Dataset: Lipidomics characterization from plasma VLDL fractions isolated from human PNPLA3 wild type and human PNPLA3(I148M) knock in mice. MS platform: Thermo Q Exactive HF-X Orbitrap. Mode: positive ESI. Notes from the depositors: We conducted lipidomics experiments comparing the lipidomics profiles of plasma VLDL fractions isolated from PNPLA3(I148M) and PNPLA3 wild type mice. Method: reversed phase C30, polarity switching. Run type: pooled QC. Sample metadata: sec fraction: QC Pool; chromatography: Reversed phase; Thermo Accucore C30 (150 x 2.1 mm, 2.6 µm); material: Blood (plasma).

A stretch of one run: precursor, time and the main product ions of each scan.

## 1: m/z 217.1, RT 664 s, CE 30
68.1	1000
68.2	891
71.0	838
60.9	822
115.3	780
95.6	767
102.1	758
77.2	749
183.1	734
146.4	720

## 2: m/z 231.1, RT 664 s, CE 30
225.7	1000
178.0	575
51.4	537
62.9	534
127.8	490
208.3	483
101.0	478
60.6	476
59.0	469
168.1	464

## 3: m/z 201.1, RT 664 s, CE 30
88.2	1000
150.7	970
63.0	955
60.0	955
111.4	867
60.4	839
165.1	833
88.5	822
52.1	800
63.8	782

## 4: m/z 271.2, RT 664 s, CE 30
223.9	1000
223.9	984
68.6	709
165.7	682
128.1	626
90.5	625
181.6	625
119.4	624
61.0	599
199.6	584

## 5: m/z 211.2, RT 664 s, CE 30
68.1	1000
68.1	997
102.9	978
190.0	935
104.7	930
130.3	912
60.9	895
141.4	878
62.8	867
65.4	845

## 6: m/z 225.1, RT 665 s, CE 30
205.1	1000
112.3	985
101.2	804
60.3	802

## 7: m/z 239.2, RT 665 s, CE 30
224.6	1000
108.2	403
61.7	402
77.8	392
118.8	391
78.0	390
119.9	381
126.2	375
74.7	374
63.3	358

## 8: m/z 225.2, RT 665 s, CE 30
223.0	1000
65.4	280
149.3	249
90.0	238
141.3	224
62.9	220
65.4	203
58.3	202
60.5	199
65.6	199

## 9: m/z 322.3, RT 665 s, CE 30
222.6	1000
71.0	262
143.8	224
67.5	220
62.6	213
291.6	204
63.1	203
204.9	202
76.9	201
68.3	200

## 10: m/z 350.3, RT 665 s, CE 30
221.9	1000
230.2	294
347.4	271
176.4	237
214.4	237
97.8	235
160.0	228
94.6	222
301.5	219
65.5	217

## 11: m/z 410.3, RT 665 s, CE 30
301.5	1000
74.0	374
73.8	314
65.3	294
65.4	277
62.9	276
65.3	270
74.0	269
382.7	264
293.0	262

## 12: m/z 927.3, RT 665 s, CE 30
301.5	1000
627.6	385
610.9	335
66.9	319
202.9	312
238.8	306
74.6	304
174.1	302
258.2	299
156.9	290

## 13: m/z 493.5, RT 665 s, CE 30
221.5	1000
221.5	666
301.5	388
68.3	286
456.3	274
74.9	269
68.2	251
310.4	251
432.0	250
119.1	245

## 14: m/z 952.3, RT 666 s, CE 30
224.7	1000
68.1	483
525.4	449
612.0	446
68.1	426
555.5	423
150.5	391
306.7	383
84.4	374
96.9	373

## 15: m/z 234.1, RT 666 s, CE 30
224.7	1000
66.0	731
55.5	578
61.0	574
68.7	572
63.5	567
63.5	564
92.6	564
157.4	554
210.3	554

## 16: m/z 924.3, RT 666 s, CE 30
73.0	1000
224.2	930
224.3	631
65.4	623
65.5	616
68.2	607
74.2	581
310.6	574
68.2	571
354.4	524

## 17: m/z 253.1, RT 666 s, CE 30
225.6	1000
71.0	569
62.7	529
62.9	492
68.2	468
66.5	468
62.9	462
56.0	461
73.2	449
141.8	436

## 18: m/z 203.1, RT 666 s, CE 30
68.2	1000
71.0	942
192.7	917
102.4	892
60.6	873
74.1	854
150.4	846
113.4	816
100.7	793
62.8	774

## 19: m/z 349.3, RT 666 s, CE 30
222.6	1000
222.6	351
301.5	351
110.7	344
96.5	324
63.5	313
277.0	310
205.6	304
107.7	301
66.0	300

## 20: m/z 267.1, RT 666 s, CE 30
224.1	1000
98.8	401
68.1	393
68.2	376
203.7	356
236.8	349
65.4	349
77.3	343
56.5	333
65.8	332

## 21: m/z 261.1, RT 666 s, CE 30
188.9	1000
82.5	863
62.5	844
96.4	840
204.8	753
161.9	697
140.1	694
111.3	687
50.7	647
62.3	629

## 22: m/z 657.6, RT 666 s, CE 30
225.6	1000
77.2	529
62.7	518
62.8	504
407.5	498
118.2	488
68.1	471
435.2	456
76.1	455
102.3	451

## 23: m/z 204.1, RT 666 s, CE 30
70.9	1000
84.4	958
65.4	943
74.0	919
65.4	893
84.4	887
84.4	886
110.1	885
176.8	818
68.1	795

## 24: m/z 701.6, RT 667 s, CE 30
222.4	1000
301.5	287
344.6	245
337.7	236
99.7	235
179.4	233
63.0	230
99.7	230
119.0	225
77.3	224

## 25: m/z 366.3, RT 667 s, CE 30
301.5	1000
303.6	428
182.3	359
60.5	347
65.4	345
125.8	338
96.8	325
83.3	322
70.9	320
62.9	320

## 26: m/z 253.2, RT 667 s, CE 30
224.2	1000
68.8	427
138.0	402
77.2	377
56.6	365
68.8	363
62.4	359
224.2	357
237.0	340
50.6	323

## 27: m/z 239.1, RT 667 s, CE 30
221.7	1000
71.0	182
178.7	180
63.0	173
68.2	170
65.5	169
101.9	160
68.2	154
65.5	154
153.4	150

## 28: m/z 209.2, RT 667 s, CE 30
102.1	1000
70.6	966
192.4	841
61.9	782
101.1	775
204.6	769
73.9	762
66.1	742
77.3	737
111.5	730

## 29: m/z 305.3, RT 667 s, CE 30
223.6	1000
65.4	321
54.4	313
138.7	299
57.0	286
62.9	284
80.7	281
140.8	280
193.9	263
146.2	256

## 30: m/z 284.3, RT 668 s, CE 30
223.6	1000
223.6	742
63.4	663
73.8	608
138.6	546
90.0	524
74.7	504
61.5	500
115.2	496
98.1	479

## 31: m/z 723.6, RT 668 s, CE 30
301.5	1000
62.9	363
65.5	325
219.2	325
254.1	298
130.5	294
84.6	288
84.6	284
92.1	282
82.0	277

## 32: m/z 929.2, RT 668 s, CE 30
221.4	1000
301.5	209
301.5	178
510.9	169
129.9	165
113.3	163
147.8	155
172.9	154
144.1	153
74.2	152

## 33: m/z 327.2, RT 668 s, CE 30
220.8	1000
220.8	534
301.5	385
301.5	217
215.6	213
88.6	212
309.5	207
62.5	205
71.0	185
248.1	183

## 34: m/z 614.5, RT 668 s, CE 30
220.7	1000
220.8	459
301.5	351
68.8	210
63.5	206
87.9	203
71.7	185
69.0	178
200.0	175
78.2	174

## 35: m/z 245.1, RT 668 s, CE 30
221.1	1000
221.1	990
77.5	359
131.5	353
69.0	341
63.0	328
88.3	321
235.5	310
84.7	302
65.6	299

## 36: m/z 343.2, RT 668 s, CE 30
225.2	1000
62.9	728
225.2	721
71.0	695
74.0	678
62.9	656
74.0	650
91.1	589
62.9	586
62.8	582

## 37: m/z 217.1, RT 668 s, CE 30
62.7	1000
68.1	978
71.1	977
154.2	974
143.2	945
204.9	940
65.3	916
127.5	868
57.3	813
129.4	809

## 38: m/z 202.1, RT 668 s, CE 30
56.5	1000
63.3	961
57.8	927
140.3	906
158.8	903
117.6	892
106.8	887
60.9	853
63.4	843
166.1	842

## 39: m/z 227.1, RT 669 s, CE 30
65.4	1000
71.0	875
102.1	837
194.4	750
111.9	718
62.9	703
131.3	697
143.2	686
56.3	631
191.6	626

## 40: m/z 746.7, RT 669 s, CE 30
224.8	1000
301.5	561
65.3	555
313.3	533
239.9	528
68.0	500
714.1	500
210.3	488
186.7	487
238.0	472

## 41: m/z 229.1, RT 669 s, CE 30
224.8	1000
61.0	592
63.4	514
107.7	498
154.0	465
93.5	451
127.4	442
69.8	441
52.8	438
110.4	423

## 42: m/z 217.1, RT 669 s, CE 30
66.9	1000
81.0	956
73.9	887
62.8	842
54.0	841
65.5	835
78.5	816
94.7	809
204.2	809
91.0	800

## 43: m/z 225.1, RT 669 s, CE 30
221.1	1000
221.1	524
84.6	283
181.1	260
68.3	228
81.0	226
167.4	223
142.8	219
55.2	213
207.2	209

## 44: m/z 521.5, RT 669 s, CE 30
223.8	1000
273.9	361
73.8	357
458.4	350
121.7	328
65.3	321
68.1	319
54.0	308
250.8	307
57.1	305

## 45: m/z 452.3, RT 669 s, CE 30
221.6	1000
301.5	264
363.3	231
81.4	228
63.5	211
164.4	211
52.1	207
89.4	205
439.8	199
225.1	195

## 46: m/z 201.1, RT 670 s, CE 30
63.0	1000
68.1	924
65.3	834
95.0	781
77.2	758
74.3	757
60.2	753
60.5	727

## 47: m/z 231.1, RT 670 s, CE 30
223.9	1000
223.9	881
68.0	820
68.0	662
70.9	602
62.8	589
65.3	575
70.9	559
70.9	553
65.5	531

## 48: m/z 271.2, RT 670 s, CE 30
224.9	1000
224.9	931
68.0	569
240.7	532
247.5	473
156.4	463
108.1	443
198.9	437
59.8	422
77.2	420

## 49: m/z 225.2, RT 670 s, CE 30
225.0	1000
68.1	628
115.3	615
102.2	610
62.8	599
68.1	599
95.9	539
150.0	516
220.7	512
88.4	510

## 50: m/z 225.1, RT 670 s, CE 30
225.4	1000
102.1	590
113.4	509
68.1	506
77.2	473
91.1	465
216.5	464
153.0	441
63.5	433
62.8	424

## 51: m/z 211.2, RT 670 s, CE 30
74.0	1000
169.9	989
53.4	983
178.5	970
53.4	907
164.6	904
65.3	875
64.9	873
55.4	854
90.4	853

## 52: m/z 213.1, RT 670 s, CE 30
172.0	1000
61.0	802
93.1	799
77.9	778
71.5	735
57.3	727
53.0	686
110.1	682
108.7	678
111.3	665

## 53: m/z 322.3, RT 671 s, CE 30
222.6	1000
301.5	725
222.6	516
54.7	433
317.5	424
66.6	409
82.7	398
320.4	396
67.8	388
236.9	380

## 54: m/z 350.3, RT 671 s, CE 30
221.9	1000
65.2	265
62.6	231
346.1	221
339.1	220
119.3	201
183.9	199
58.6	196
83.8	196
73.7	194

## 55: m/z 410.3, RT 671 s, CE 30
225.4	1000
88.0	794
70.6	718
67.8	711
65.1	700
76.9	670
225.4	641
62.6	633
63.2	611
321.8	604

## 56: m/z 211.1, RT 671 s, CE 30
65.2	1000
67.8	851
143.5	780
51.8	776
102.1	775
116.0	758
80.3	757
140.4	737
65.2	724
168.7	722

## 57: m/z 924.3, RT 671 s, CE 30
221.3	1000
301.5	280
65.5	199
408.8	184
161.8	180
65.5	179
370.6	172
71.1	167
65.4	165
115.3	165

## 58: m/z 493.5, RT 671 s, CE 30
301.5	1000
81.7	478
86.6	423
58.1	410
70.9	405
122.4	401
144.6	379
356.4	376
77.3	374
160.6	368

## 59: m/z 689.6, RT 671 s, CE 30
225.4	1000
304.4	689
86.3	678
224.1	647
76.0	628
78.4	617
138.2	617
88.4	613
61.6	605
84.3	588

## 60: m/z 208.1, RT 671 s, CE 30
65.4	1000
74.1	972
99.3	939
105.1	934
125.8	926
118.8	879
62.9	867
130.3	851
68.1	838
60.3	804

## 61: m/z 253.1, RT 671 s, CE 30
223.9	1000
63.0	344
78.2	318
60.6	318
63.0	316
79.0	312
205.5	302
78.1	300
74.1	299
102.4	298

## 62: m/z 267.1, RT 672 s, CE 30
225.6	1000
194.5	613
65.5	578
68.1	536
62.9	519
225.6	517
77.2	506
74.1	505
189.9	500
143.2	499

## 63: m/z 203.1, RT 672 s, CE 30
88.3	1000
50.8	982
62.8	962
108.7	862
61.3	859
65.5	855
146.9	855
84.6	824
55.3	809
66.7	800

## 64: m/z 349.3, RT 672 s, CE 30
222.6	1000
222.6	606
66.0	371
212.7	351
346.3	349
164.8	301
58.9	299
165.2	293
59.5	280
103.5	278

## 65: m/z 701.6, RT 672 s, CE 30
224.1	1000
638.5	430
65.5	423
71.0	390
91.1	387
420.8	384
62.9	374
144.8	374
177.0	373
301.8	362

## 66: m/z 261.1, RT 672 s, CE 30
68.1	1000
68.2	746
68.1	719
178.4	693
137.3	669
50.8	667
188.2	663
61.8	632
147.9	603
178.9	589

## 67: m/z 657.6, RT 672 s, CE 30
222.8	1000
68.3	276
449.6	256
322.3	249
65.4	245
394.3	232
86.1	221
145.1	221
156.2	221
74.7	216

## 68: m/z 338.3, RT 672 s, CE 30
221.3	1000
301.5	351
65.4	210
62.8	177
224.0	175
77.3	175
57.5	171
84.4	170
199.1	167
62.9	164

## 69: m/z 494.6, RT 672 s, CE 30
221.3	1000
221.3	660
453.0	353
301.5	331
75.6	290
282.7	282
171.6	252
66.0	250
110.9	250
58.6	245

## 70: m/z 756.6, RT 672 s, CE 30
224.6	1000
62.9	478
73.8	421
476.7	412
447.5	412
100.5	369
94.8	369
141.3	365
140.3	356
182.0	351

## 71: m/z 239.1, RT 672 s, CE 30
222.4	1000
68.2	286
68.2	274
81.2	253
65.5	243
65.5	236
102.8	232
128.8	231
68.1	228
77.3	227

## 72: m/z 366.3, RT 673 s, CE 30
222.8	1000
176.1	329
240.8	317
68.1	295
80.8	290
233.7	283
211.5	282
191.0	273
220.5	272
56.8	270

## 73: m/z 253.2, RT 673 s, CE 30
224.2	1000
93.6	602
67.2	530
68.7	522
122.9	501
126.4	489
133.5	472
51.5	467
63.9	466
69.6	451

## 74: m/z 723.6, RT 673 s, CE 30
221.7	1000
301.5	260
673.0	220
230.3	220
653.7	209
81.0	208
158.4	197
225.0	193
68.2	192
77.5	187

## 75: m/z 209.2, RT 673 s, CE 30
73.8	1000
71.1	789
203.0	787
92.4	713
62.9	705
150.2	673
63.0	654
53.5	633
97.6	630
54.2	618

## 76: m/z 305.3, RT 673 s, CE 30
225.6	1000
68.0	508
124.5	488
174.7	446
95.3	442
77.2	441
65.2	440
208.5	437
71.1	425
67.9	421

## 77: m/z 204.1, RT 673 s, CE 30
68.7	1000
135.3	918
58.7	899
68.7	885
114.1	878
116.1	853
85.2	825
51.9	795
114.1	774
99.7	759

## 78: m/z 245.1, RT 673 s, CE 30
222.9	1000
222.9	747
65.5	515
92.7	388
77.0	377
194.6	354
63.0	347
77.9	328
73.9	322
55.3	316

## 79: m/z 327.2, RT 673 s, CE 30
221.4	1000
301.5	422
221.4	408
65.5	249
80.3	234
68.1	195
184.1	194
68.2	186
203.9	184
141.6	183

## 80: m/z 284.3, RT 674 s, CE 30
220.8	1000
62.9	162
74.1	159
74.1	152
74.1	151
81.7	149
68.1	147
85.4	138
77.4	137
214.9	135

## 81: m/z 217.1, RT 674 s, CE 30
102.1	1000
174.6	996
68.2	960
62.9	867
184.2	866
159.8	828
100.9	820
93.0	812
77.3	806
129.4	795

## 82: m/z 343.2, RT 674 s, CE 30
225.7	1000
77.2	505
84.4	469
80.7	455
70.9	445
65.4	428
80.7	399
77.2	398
337.5	391
215.7	382

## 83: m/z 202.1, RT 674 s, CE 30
168.9	1000
107.5	989
62.8	964
65.4	946
62.8	899
152.2	894
125.3	883
54.7	882
91.9	879
79.9	865

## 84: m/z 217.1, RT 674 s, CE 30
65.4	1000
71.0	995
99.9	974
62.8	923
65.4	886
126.1	873
60.5	869
80.7	868
62.9	858
116.8	844

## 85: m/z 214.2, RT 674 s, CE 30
204.9	1000
115.3	985
124.8	962
84.4	947
81.7	925
133.5	849
131.7	844
74.0	838
65.3	837
199.2	827

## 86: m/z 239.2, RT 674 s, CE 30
79.6	1000
169.7	867
146.6	839
110.5	791
158.2	790
62.7	759
86.7	752
94.5	750
233.6	743
204.2	742

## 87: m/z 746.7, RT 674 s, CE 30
224.7	1000
240.4	444
569.1	435
55.2	430
675.1	427
392.7	417
79.9	413
77.1	411
301.5	404
76.3	385

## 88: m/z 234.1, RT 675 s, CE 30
224.7	1000
68.8	624
98.2	613
82.0	572
71.6	549
118.9	524
107.0	512
63.3	510
71.7	510
174.6	510

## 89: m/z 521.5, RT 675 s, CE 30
221.6	1000
301.5	571
221.6	508
71.1	293
237.7	292
478.3	292
119.4	284
284.8	276
177.6	266
68.1	266

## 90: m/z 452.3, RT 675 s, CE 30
222.0	1000
301.5	243
212.9	205
80.8	203
141.2	198
62.9	197
77.4	196
78.1	191
122.8	185
125.1	181

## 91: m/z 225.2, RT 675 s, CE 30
224.8	1000
68.2	675
136.9	642
62.9	625
65.4	598
65.5	589
98.9	583
97.3	560
143.4	559
149.7	555

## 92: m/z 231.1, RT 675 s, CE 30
225.7	1000
68.2	447
88.1	426
103.4	393
102.1	389
101.1	369
78.3	359
81.7	324
65.4	297

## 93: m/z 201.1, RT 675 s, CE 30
70.9	1000
68.1	974
145.4	860
60.5	858
74.0	831
70.9	792
74.0	761
52.1	744
87.6	744
160.8	725

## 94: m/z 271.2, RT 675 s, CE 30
224.9	1000
262.5	975
65.3	880
207.8	836
84.4	783
71.0	772
76.8	738
77.3	712
53.3	696
65.3	695

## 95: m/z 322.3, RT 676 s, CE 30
224.9	1000
312.3	443
62.4	432
200.6	418
311.7	398
126.5	391
109.8	380
66.0	373
83.7	369
67.6	352

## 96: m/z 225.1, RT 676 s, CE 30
225.4	1000
52.8	598
67.6	595
72.8	586
57.5	577
178.6	569
201.2	558
172.9	549
90.7	538
67.6	535

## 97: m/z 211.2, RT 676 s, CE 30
62.5	1000
73.5	960
90.2	938
67.6	926
60.0	915
52.7	911
77.8	908
104.4	890
62.4	880
80.7	862

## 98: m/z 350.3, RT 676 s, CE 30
222.0	1000
301.5	454
180.7	285
68.2	280
81.7	275
273.8	275
63.0	252
170.3	251
191.9	246
133.5	243

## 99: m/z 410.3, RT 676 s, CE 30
224.9	1000
68.1	603
400.8	601
225.0	596
77.3	585
65.4	561
65.4	559
133.7	547
80.6	544
74.0	532

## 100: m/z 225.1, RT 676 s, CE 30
221.5	1000
77.4	168
65.5	163
88.5	162
68.2	159
104.9	155
63.0	149
65.3	148
102.1	148
203.7	147
